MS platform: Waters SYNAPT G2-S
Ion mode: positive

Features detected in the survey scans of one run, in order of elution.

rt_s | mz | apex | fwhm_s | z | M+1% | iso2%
44 | 280.139 | 1.5e3 | 6 | - | - | -
44 | 232.118 | 1.2e3 | 8 | - | - | -
44 | 274.129 | 9.8e2 | 9 | - | - | -
44 | 209.092 | 9.7e2 | 21 | - | - | -
44 | 288.107 | 9.5e2 | 10 | - | - | -
44 | 453.125 | 9.0e2 | 4 | - | - | -
45 | 290.123 | 8.3e3 | 7 | 1 | 15 | -
45 | 327.011 | 8.0e3 | 7 | - | - | -
45 | 289.055 | 6.1e3 | 5 | - | - | -
45 | 102.055 | 3.6e3 | 6 | - | - | -
45 | 144.066 | 3.2e3 | 9 | - | - | -
45 | 196.072 | 3.1e3 | 4 | - | - | -
45 | 226.070 | 2.2e3 | 7 | - | - | -
45 | 208.064 | 2.2e3 | 6 | - | - | -
45 | 156.088 | 2.0e3 | 5 | - | - | -
45 | 246.097 | 1.8e3 | 5 | - | - | -
45 | 533.220 | 1.6e3 | 10 | - | - | -
45 | 148.060 | 1.2e3 | 6 | - | - | -
45 | 150.979 | 9.0e2 | 5 | - | - | -
45 | 174.022 | 6.8e2 | 5 | - | - | -
45 | 248.076 | 5.7e2 | 4 | - | - | -
45 | 204.031 | 5.5e2 | 10 | - | - | -
45 | 272.126 | 5.1e2 | 9 | - | - | -
46 | 383.048 | 8.9e3 | 4 | - | - | -
46 | 311.037 | 8.5e3 | 7 | 1 | 12 | -
46 | 367.075 | 7.4e3 | 3 | - | - | -
46 | 152.034 | 7.1e3 | 4 | - | - | -
46 | 330.059 | 6.6e3 | 6 | - | - | -
46 | 122.060 | 4.5e3 | 6 | - | - | -
46 | 179.118 | 4.4e3 | 5 | - | - | -
46 | 241.129 | 3.5e3 | 7 | - | - | -
46 | 272.113 | 2.5e3 | 7 | - | - | -
46 | 246.108 | 2.4e3 | 6 | - | - | -
46 | 244.129 | 1.6e3 | 6 | - | - | -
46 | 306.155 | 1.5e3 | 6 | - | - | -
46 | 303.069 | 1.4e3 | 3 | - | - | -
46 | 346.114 | 9.0e2 | 9 | - | - | -
46 | 303.119 | 8.7e2 | 10 | - | - | -
47 | 469.104 | 6.5e3 | 3 | - | - | -
47 | 240.095 | 6.4e3 | 3 | - | - | -
47 | 517.094 | 6.4e3 | 3 | - | - | -
47 | 233.113 | 6.2e3 | 4 | - | - | -
47 | 224.091 | 6.1e3 | 6 | - | - | -
47 | 201.087 | 5.1e3 | 4 | - | - | -
47 | 127.061 | 4.2e3 | 4 | - | - | -
47 | 113.071 | 4.2e3 | 5 | - | - | -
47 | 218.114 | 4.1e3 | 4 | - | - | -
47 | 115.086 | 3.2e3 | 4 | - | - | -
47 | 104.070 | 3.1e3 | 6 | - | - | -
47 | 123.044 | 1.8e3 | 4 | - | - | -
47 | 242.102 | 1.7e3 | 7 | - | - | -
47 | 216.087 | 1.6e3 | 6 | - | - | -
47 | 199.021 | 1.3e3 | 8 | - | - | -
47 | 246.041 | 1.2e3 | 4 | - | - | -
47 | 183.076 | 1.2e3 | 14 | - | - | -
47 | 228.069 | 9.9e2 | 5 | - | - | -
47 | 292.139 | 9.7e2 | 5 | - | - | -
47 | 223.071 | 9.2e2 | 11 | - | - | -
47 | 270.096 | 7.6e2 | 5 | - | - | -
47 | 230.139 | 4.3e2 | 5 | - | - | -
48 | 459.089 | 8.4e3 | 5 | - | - | -
48 | 276.090 | 8.4e3 | 5 | - | - | -
48 | 200.038 | 7.3e3 | 5 | 1 | 13 | -
48 | 443.115 | 6.3e3 | 5 | - | - | -
48 | 171.113 | 5.7e3 | 7 | - | - | -
48 | 218.048 | 5.4e3 | 5 | - | - | -
48 | 312.111 | 5.0e3 | 5 | - | - | -
48 | 192.102 | 4.2e3 | 4 | - | - | -
48 | 180.102 | 3.9e3 | 5 | - | - | -
48 | 501.120 | 3.6e3 | 3 | - | - | -
48 | 220.129 | 3.4e3 | 5 | - | - | -
48 | 398.067 | 3.0e3 | 7 | - | - | -
48 | 203.139 | 3.0e3 | 6 | - | - | -
48 | 271.140 | 2.9e3 | 4 | - | - | -
48 | 316.102 | 2.9e3 | 5 | - | - | -
48 | 370.073 | 2.2e3 | 7 | - | - | -
48 | 374.106 | 2.0e3 | 5 | - | - | -
48 | 210.076 | 1.9e3 | 7 | - | - | -
48 | 140.118 | 1.5e3 | 5 | - | - | -
48 | 145.105 | 1.3e3 | 5 | - | - | -
48 | 174.123 | 1.2e3 | 5 | - | - | -
48 | 305.120 | 1.1e3 | 6 | - | - | -
49 | 170.045 | 8.6e3 | 6 | - | - | -
49 | 124.039 | 8.3e3 | 6 | - | - | -
49 | 165.065 | 7.3e3 | 4 | - | - | -
49 | 158.129 | 7.2e3 | 6 | - | - | -
49 | 152.056 | 6.3e3 | 6 | - | - | -
49 | 122.024 | 5.3e3 | 5 | - | - | -
49 | 304.149 | 4.9e3 | 4 | - | - | -
49 | 112.087 | 4.8e3 | 5 | - | - | -
49 | 240.134 | 4.5e3 | 7 | - | - | -
49 | 262.091 | 4.2e3 | 8 | - | - | -
49 | 231.133 | 4.0e3 | 6 | - | - | -
49 | 166.049 | 3.5e3 | 6 | - | - | -
49 | 430.197 | 2.9e3 | 6 | 2 | 34 | -
49 | 140.034 | 2.3e3 | 5 | - | - | -
49 | 185.129 | 2.0e3 | 6 | - | - | -
49 | 184.097 | 1.8e3 | 5 | - | - | -
49 | 199.108 | 1.7e3 | 10 | - | - | -
49 | 242.114 | 1.7e3 | 6 | - | - | -
49 | 387.198 | 6.0e2 | 10 | - | - | -
49 | 197.129 | 4.7e2 | 12 | - | - | -
51 | 456.152 | 9.7e3 | 5 | - | - | -
51 | 261.094 | 8.3e3 | 5 | - | - | -
51 | 474.163 | 7.2e3 | 5 | - | - | -
51 | 259.129 | 7.0e3 | 7 | - | - | -
51 | 208.062 | 6.3e3 | 5 | - | - | -
51 | 167.071 | 5.2e3 | 5 | - | - | -
51 | 243.097 | 4.3e3 | 7 | - | - | -
51 | 184.060 | 3.6e3 | 12 | - | - | -
51 | 162.056 | 3.1e3 | 5 | - | - | -
51 | 253.081 | 2.9e3 | 8 | - | - | -
51 | 347.155 | 2.7e3 | 5 | - | - | -
51 | 217.118 | 2.6e3 | 8 | - | - | -
51 | 168.076 | 2.5e3 | 5 | - | - | -
51 | 472.108 | 2.4e3 | 4 | - | - | -
51 | 238.071 | 2.2e3 | 9 | - | - | -
51 | 190.052 | 2.2e3 | 5 | - | - | -
51 | 220.062 | 2.1e3 | 8 | - | - | -
51 | 204.087 | 2.0e3 | 6 | - | - | -
51 | 250.038 | 2.0e3 | 7 | - | - | -
51 | 186.022 | 2.0e3 | 7 | - | - | -
51 | 156.102 | 1.9e3 | 5 | - | - | -
51 | 189.123 | 1.8e3 | 5 | - | - | -
51 | 146.081 | 1.7e3 | 8 | - | - | -
51 | 257.113 | 1.5e3 | 15 | - | - | -
51 | 277.068 | 1.5e3 | 4 | - | - | -
51 | 270.108 | 1.4e3 | 9 | - | - | -
51 | 212.091 | 1.3e3 | 13 | - | - | -
51 | 483.084 | 1.1e3 | 6 | - | - | -
51 | 355.062 | 1.1e3 | 6 | - | - | -
51 | 198.113 | 1.1e3 | 5 | - | - | -
51 | 372.128 | 1.0e3 | 10 | - | - | -
51 | 266.070 | 1.0e3 | 5 | - | - | -
51 | 310.100 | 9.4e2 | 14 | - | - | -
51 | 214.107 | 9.2e2 | 13 | - | - | -
51 | 275.124 | 8.2e2 | 5 | - | - | -
51 | 149.060 | 7.6e2 | 8 | - | - | -
51 | 224.104 | 7.2e2 | 8 | - | - | -
51 | 153.102 | 4.8e2 | 11 | - | - | -
51 | 146.060 | 4.7e2 | 5 | - | - | -
51 | 270.145 | 4.3e2 | 5 | - | - | -
51 | 379.171 | 4.2e2 | 8 | - | - | -
52 | 384.151 | 9.3e3 | 5 | - | - | -
52 | 156.066 | 8.1e3 | 6 | 1 | 10 | -
52 | 130.086 | 6.3e3 | 6 | - | - | -
52 | 180.052 | 5.4e3 | 4 | - | - | -
52 | 399.068 | 5.2e3 | 5 | - | - | -
52 | 383.094 | 4.9e3 | 5 | - | - | -
52 | 256.093 | 4.4e3 | 6 | - | - | -
52 | 130.050 | 4.3e3 | 5 | - | - | -
52 | 119.016 | 4.3e3 | 5 | - | - | -
52 | 245.149 | 3.7e3 | 5 | - | - | -
52 | 138.091 | 3.3e3 | 3 | - | - | -
52 | 144.066 | 2.9e3 | 7 | - | - | -
52 | 223.108 | 2.5e3 | 7 | - | - | -
52 | 212.054 | 2.4e3 | 6 | - | - | -
52 | 354.079 | 2.4e3 | 5 | - | - | -
52 | 332.097 | 2.1e3 | 5 | - | - | -
52 | 243.145 | 2.0e3 | 3 | - | - | -
52 | 420.197 | 1.8e3 | 6 | - | - | -
52 | 370.053 | 1.8e3 | 7 | - | - | -
52 | 198.087 | 1.7e3 | 5 | - | - | -
52 | 100.076 | 1.6e3 | 8 | - | - | -
52 | 288.118 | 1.6e3 | 9 | - | - | -
52 | 371.057 | 1.4e3 | 9 | - | - | -
52 | 180.113 | 1.2e3 | 3 | - | - | -
52 | 230.047 | 1.1e3 | 7 | - | - | -
52 | 366.141 | 9.6e2 | 6 | - | - | -
52 | 107.049 | 8.2e2 | 8 | - | - | -
53 | 147.044 | 8.0e3 | 4 | - | - | -
53 | 262.038 | 7.9e3 | 3 | - | - | -
53 | 216.033 | 6.8e3 | 3 | - | - | -
53 | 421.084 | 5.3e3 | 4 | - | - | -
53 | 164.057 | 4.7e3 | 6 | - | - | -
53 | 220.083 | 4.0e3 | 4 | - | - | -
53 | 176.092 | 3.9e3 | 4 | - | - | -
53 | 326.123 | 3.7e3 | 5 | 1 | 21 | -
53 | 143.082 | 3.0e3 | 4 | - | - | -
53 | 230.186 | 1.6e3 | 4 | - | - | -
53 | 149.046 | 1.5e3 | 4 | - | - | -
53 | 253.118 | 1.3e3 | 9 | - | - | -
53 | 465.074 | 1.3e3 | 3 | - | - | -
53 | 101.060 | 1.3e3 | 3 | - | - | -
53 | 260.076 | 1.1e3 | 5 | - | - | -
53 | 194.067 | 1.1e3 | 6 | - | - | -
53 | 178.049 | 9.9e2 | 5 | - | - | -
53 | 240.089 | 9.1e2 | 7 | - | - | -
53 | 369.041 | 7.7e2 | 8 | - | - | -
54 | 289.139 | 8.2e3 | 4 | - | - | -
54 | 338.087 | 5.0e3 | 3 | - | - | -
54 | 329.145 | 4.2e3 | 4 | - | - | -
54 | 356.097 | 4.1e3 | 5 | - | - | -
54 | 143.034 | 3.9e3 | 3 | - | - | -
54 | 169.061 | 3.1e3 | 3 | - | - | -
54 | 214.119 | 2.9e3 | 5 | - | - | -
54 | 197.092 | 2.5e3 | 5 | - | - | -
54 | 145.050 | 2.4e3 | 5 | - | - | -
54 | 212.103 | 2.0e3 | 5 | - | - | -
54 | 300.107 | 1.8e3 | 7 | - | - | -
